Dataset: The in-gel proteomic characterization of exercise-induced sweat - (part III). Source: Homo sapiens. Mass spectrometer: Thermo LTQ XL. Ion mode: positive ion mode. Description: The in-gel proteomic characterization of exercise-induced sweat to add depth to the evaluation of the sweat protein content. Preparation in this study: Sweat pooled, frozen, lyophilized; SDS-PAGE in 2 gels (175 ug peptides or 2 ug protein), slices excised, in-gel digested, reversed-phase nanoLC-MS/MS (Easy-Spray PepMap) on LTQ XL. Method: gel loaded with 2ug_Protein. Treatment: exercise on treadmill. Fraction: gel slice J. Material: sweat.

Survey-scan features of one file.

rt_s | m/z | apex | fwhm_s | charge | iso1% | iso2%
2968 | 1366.690 | 1.8e4 | 269 | - | - | -
2976 | 491.243 | 3.7e4 | 165 | - | - | -
2976 | 1038.545 | 3.0e4 | 119 | - | - | -
2976 | 1046.749 | 2.7e4 | 80 | - | - | -
2976 | 400.191 | 2.6e4 | 230 | - | - | -
2976 | 812.796 | 2.5e4 | 55 | - | - | -
2976 | 606.999 | 2.4e4 | 88 | - | - | -
2976 | 880.983 | 1.7e4 | 191 | - | - | -
2983 | 860.605 | 1.1e5 | 30 | - | - | -
2983 | 861.005 | 8.2e4 | 47 | - | - | -
2983 | 860.806 | 7.2e4 | 38 | - | - | -
2983 | 1041.533 | 5.5e4 | 196 | - | - | -
2983 | 1075.507 | 5.1e4 | 63 | - | - | -
2983 | 739.858 | 3.9e4 | 71 | - | - | -
2983 | 742.872 | 2.9e4 | 159 | - | - | -
2983 | 554.302 | 2.3e4 | 435 | - | - | -
2983 | 549.963 | 2.2e4 | 71 | - | - | -
2983 | 811.795 | 2.2e4 | 135 | - | - | -
2983 | 712.625 | 1.9e4 | 39 | - | - | -
2983 | 793.766 | 1.9e4 | 127 | - | - | -
2983 | 929.492 | 1.8e4 | 55 | - | - | -
2983 | 949.824 | 1.6e4 | 55 | 3 | 137 | -
2991 | 832.940 | 2.7e4 | 364 | - | - | -
2991 | 771.383 | 2.7e4 | 87 | - | - | -
2991 | 831.449 | 2.4e4 | 158 | - | - | -
2991 | 883.964 | 2.2e4 | 261 | - | - | -
2991 | 981.480 | 2.1e4 | 236 | - | - | -
2991 | 950.816 | 2.0e4 | 102 | 3 | 99 | -
2991 | 957.467 | 2.0e4 | 96 | - | - | -
2991 | 806.426 | 1.5e4 | 326 | - | - | -
2991 | 875.980 | 1.3e4 | 71 | - | - | -
2998 | 917.491 | 2.0e4 | 102 | - | - | -
2998 | 942.813 | 1.8e4 | 199 | - | - | -
3006 | 925.088 | 3.5e4 | 63 | - | - | -
3006 | 719.902 | 2.4e4 | 65 | - | - | -
3006 | 1010.554 | 2.1e4 | 124 | - | - | -
3006 | 863.053 | 2.1e4 | 117 | - | - | -
3006 | 985.994 | 1.5e4 | 38 | - | - | -
3014 | 771.241 | 3.4e4 | 65 | - | - | -
3014 | 820.693 | 2.9e4 | 104 | 2 | 55 | -
3014 | 964.459 | 2.6e4 | 182 | - | - | -
3014 | 883.463 | 1.8e4 | 104 | - | - | -
3014 | 742.618 | 1.4e4 | 167 | - | - | -
3014 | 945.566 | 1.3e4 | 48 | - | - | -
3014 | 684.357 | 1.2e4 | 72 | - | - | -
3023 | 976.322 | 2.4e4 | 119 | - | - | -
3023 | 964.206 | 2.1e4 | 49 | - | - | -
3023 | 917.995 | 1.7e4 | 143 | - | - | -
3023 | 371.314 | 1.4e4 | 309 | - | - | -
3023 | 1263.800 | 1.4e4 | 118 | - | - | -
3023 | 1217.670 | 1.4e4 | 102 | - | - | -
3031 | 710.616 | 2.7e4 | 166 | - | - | -
3031 | 483.229 | 9.7e3 | 48 | - | - | -
3039 | 677.864 | 1.6e4 | 80 | - | - | -
3047 | 1015.243 | 1.5e4 | 79 | - | - | -
3055 | 968.515 | 2.8e4 | 252 | - | - | -
3055 | 951.809 | 2.1e4 | 247 | - | - | -
3055 | 882.473 | 1.7e4 | 269 | - | - | -
3055 | 990.492 | 1.6e4 | 96 | - | - | -
3055 | 954.484 | 1.6e4 | 381 | - | - | -
3055 | 875.680 | 1.5e4 | 63 | - | - | -
3055 | 1458.663 | 1.4e4 | 112 | - | - | -
3055 | 350.981 | 1.3e4 | 55 | - | - | -
3055 | 959.473 | 1.2e4 | 47 | - | - | -
3055 | 1154.608 | 1.1e4 | 55 | - | - | -
3063 | 1268.812 | 3.3e4 | 95 | - | - | -
3063 | 1259.558 | 1.7e4 | 310 | - | - | -
3063 | 920.150 | 1.5e4 | 151 | - | - | -
3063 | 677.665 | 1.3e4 | 55 | - | - | -
3063 | 366.924 | 1.3e4 | 96 | - | - | -
3063 | 813.690 | 1.3e4 | 88 | 2 | 133 | -
3063 | 673.370 | 1.3e4 | 254 | - | - | -
3063 | 1419.223 | 1.0e4 | 190 | - | - | -
3070 | 464.943 | 1.7e4 | 151 | - | - | -
3070 | 713.365 | 1.6e4 | 142 | - | - | -
3070 | 701.370 | 1.5e4 | 80 | - | - | -
3070 | 1185.281 | 1.4e4 | 39 | - | - | -
3070 | 793.598 | 1.2e4 | 47 | - | - | -
3070 | 976.153 | 1.1e4 | 79 | - | - | -
3070 | 1685.732 | 1.1e4 | 111 | - | - | -
3070 | 965.458 | 9.2e3 | 87 | - | - | -
3078 | 1676.737 | 1.8e4 | 317 | - | - | -
3078 | 877.458 | 1.5e4 | 118 | - | - | -
3078 | 1690.736 | 1.5e4 | 80 | - | - | -
3078 | 1347.664 | 1.4e4 | 143 | - | - | -
3078 | 1041.940 | 1.3e4 | 63 | - | - | -
3078 | 772.472 | 1.3e4 | 126 | - | - | -
3086 | 356.068 | 2.2e4 | 547 | - | - | -
3086 | 777.889 | 1.6e4 | 442 | - | - | -
3086 | 813.942 | 1.3e4 | 63 | - | - | -
3094 | 924.490 | 2.3e4 | 49 | - | - | -
3094 | 765.361 | 1.9e4 | 309 | - | - | -
3094 | 726.393 | 1.6e4 | 325 | - | - | -
3094 | 1185.532 | 1.5e4 | 135 | - | - | -
3094 | 542.327 | 1.1e4 | 160 | - | - | -
3102 | 1677.404 | 5.3e4 | 200 | 1 | 45 | -
3102 | 676.998 | 5.1e4 | 104 | - | - | -
3102 | 706.373 | 2.3e4 | 112 | - | - | -
3102 | 976.821 | 2.0e4 | 159 | - | - | -
3102 | 911.497 | 1.6e4 | 175 | - | - | -
3102 | 925.650 | 1.5e4 | 56 | - | - | -
3102 | 583.654 | 1.3e4 | 175 | - | - | -
3110 | 1677.070 | 4.0e4 | 214 | - | - | -
3110 | 712.126 | 2.5e4 | 134 | 2 | 63 | -
3110 | 1408.237 | 2.4e4 | 49 | - | - | -
3110 | 1268.561 | 2.3e4 | 160 | - | - | -
3110 | 500.750 | 1.6e4 | 222 | - | - | -
3110 | 969.017 | 1.6e4 | 223 | - | - | -
3110 | 1419.727 | 1.5e4 | 286 | - | - | -
3110 | 676.663 | 1.5e4 | 151 | - | - | -
3110 | 875.280 | 1.5e4 | 56 | - | - | -
3110 | 1691.745 | 1.3e4 | 87 | - | - | -
3110 | 1263.540 | 1.0e4 | 56 | - | - | -
3110 | 959.801 | 1.0e4 | 41 | - | - | -
3110 | 776.898 | 8.9e3 | 56 | - | - | -
3118 | 926.094 | 2.2e4 | 80 | - | - | -
3118 | 1154.109 | 2.1e4 | 41 | - | - | -
3118 | 774.907 | 1.8e4 | 88 | - | - | -
3118 | 928.651 | 1.4e4 | 112 | - | - | -
3118 | 1474.231 | 1.2e4 | 95 | - | - | -
3118 | 673.705 | 1.2e4 | 72 | - | - | -
3118 | 921.153 | 1.0e4 | 104 | - | - | -
3118 | 1020.156 | 1.0e4 | 120 | - | - | -
3118 | 720.152 | 9.7e3 | 88 | - | - | -
3127 | 1259.057 | 5.5e4 | 223 | - | - | -
3127 | 1259.307 | 2.8e4 | 96 | - | - | -
3127 | 1185.780 | 1.7e4 | 72 | - | - | -
3127 | 677.499 | 1.6e4 | 79 | - | - | -
3127 | 450.226 | 1.3e4 | 88 | - | - | -
3127 | 1256.491 | 1.2e4 | 159 | - | - | -
3127 | 836.991 | 1.1e4 | 95 | - | - | -
3127 | 989.822 | 9.4e3 | 49 | 3 | 136 | -
3135 | 1258.807 | 7.3e4 | 372 | - | - | -
3135 | 359.027 | 5.1e4 | 951 | - | - | -
3135 | 677.165 | 3.8e4 | 175 | - | - | -
3135 | 771.074 | 2.7e4 | 47 | - | - | -
3135 | 701.369 | 1.4e4 | 254 | - | - | -
3142 | 1014.993 | 1.9e4 | 112 | - | - | -
3142 | 606.665 | 1.9e4 | 348 | - | - | -
3142 | 691.046 | 1.7e4 | 31 | - | - | -
3142 | 1221.798 | 1.4e4 | 119 | - | - | -
3142 | 862.851 | 1.4e4 | 48 | - | - | -
3142 | 949.828 | 1.4e4 | 356 | - | - | -
3142 | 1084.651 | 1.2e4 | 255 | - | - | -
3142 | 636.318 | 1.0e4 | 88 | - | - | -
3150 | 925.687 | 1.2e4 | 96 | - | - | -
3150 | 1647.877 | 9.1e3 | 80 | - | - | -
3150 | 371.228 | 8.4e3 | 197 | - | - | -
3157 | 994.506 | 1.0e5 | 23 | 2 | 92 | -
3157 | 954.812 | 2.1e4 | 294 | - | - | -
3157 | 371.100 | 2.0e4 | 413 | - | - | -
3157 | 1858.881 | 1.2e4 | 87 | - | - | -
3157 | 919.981 | 1.1e4 | 39 | - | - | -
3165 | 957.799 | 1.4e4 | 294 | - | - | -
3173 | 1402.448 | 7.7e4 | 24 | - | - | -
3173 | 1402.249 | 4.4e4 | 32 | - | - | -
3173 | 1402.049 | 3.7e4 | 40 | 1 | 34 | -
3173 | 357.065 | 1.7e4 | 547 | - | - | -
3181 | 956.187 | 5.6e4 | 24 | 3 | 175 | -
3181 | 385.243 | 2.2e4 | 253 | - | - | -
3181 | 355.233 | 1.8e4 | 562 | - | - | -
3181 | 1410.242 | 1.2e4 | 111 | - | - | -
3181 | 863.254 | 1.2e4 | 71 | - | - | -
3181 | 1692.059 | 1.1e4 | 64 | - | - | -
3181 | 442.264 | 1.1e4 | 120 | - | - | -
3181 | 704.368 | 9.1e3 | 71 | - | - | -
3189 | 783.576 | 1.7e4 | 57 | - | - | -
3189 | 950.485 | 1.6e4 | 174 | - | - | -
3189 | 948.149 | 1.3e4 | 183 | - | - | -
3189 | 924.486 | 1.3e4 | 40 | - | - | -
3189 | 1692.395 | 1.2e4 | 127 | - | - | -
3189 | 778.388 | 1.1e4 | 72 | - | - | -
3189 | 1458.663 | 1.1e4 | 64 | - | - | -
3189 | 1143.344 | 9.1e3 | 49 | - | - | -
3189 | 1514.259 | 8.8e3 | 64 | - | - | -
3198 | 948.827 | 8.7e3 | 56 | - | - | -
3198 | 671.335 | 8.5e3 | 270 | - | - | -
3206 | 412.254 | 7.6e3 | 48 | - | - | -
3214 | 957.130 | 1.6e4 | 56 | - | - | -
3214 | 925.888 | 1.4e4 | 95 | - | - | -
3214 | 882.976 | 1.2e4 | 190 | - | - | -
3214 | 726.895 | 9.3e3 | 55 | - | - | -
3214 | 489.053 | 8.5e3 | 63 | - | - | -
3214 | 1007.543 | 8.1e3 | 31 | - | - | -
3222 | 1257.804 | 3.4e4 | 490 | - | - | -
3222 | 995.496 | 1.6e4 | 120 | - | - | -
3222 | 950.158 | 1.5e4 | 144 | - | - | -
3222 | 875.978 | 1.4e4 | 245 | - | - | -
3222 | 1690.743 | 1.4e4 | 55 | - | - | -
3222 | 925.316 | 1.1e4 | 135 | - | - | -
3222 | 1352.718 | 8.3e3 | 55 | - | - | -
3222 | 361.024 | 7.8e3 | 63 | - | - | -
3230 | 618.817 | 1.0e4 | 159 | - | - | -
3230 | 1119.519 | 7.8e3 | 56 | - | - | -
3237 | 833.441 | 1.7e4 | 253 | - | - | -
3237 | 950.817 | 1.4e4 | 190 | - | - | -
3237 | 963.459 | 1.2e4 | 135 | - | - | -
3237 | 713.865 | 1.2e4 | 150 | - | - | -
3237 | 962.518 | 1.0e4 | 95 | - | - | -
3237 | 844.515 | 7.3e3 | 40 | - | - | -
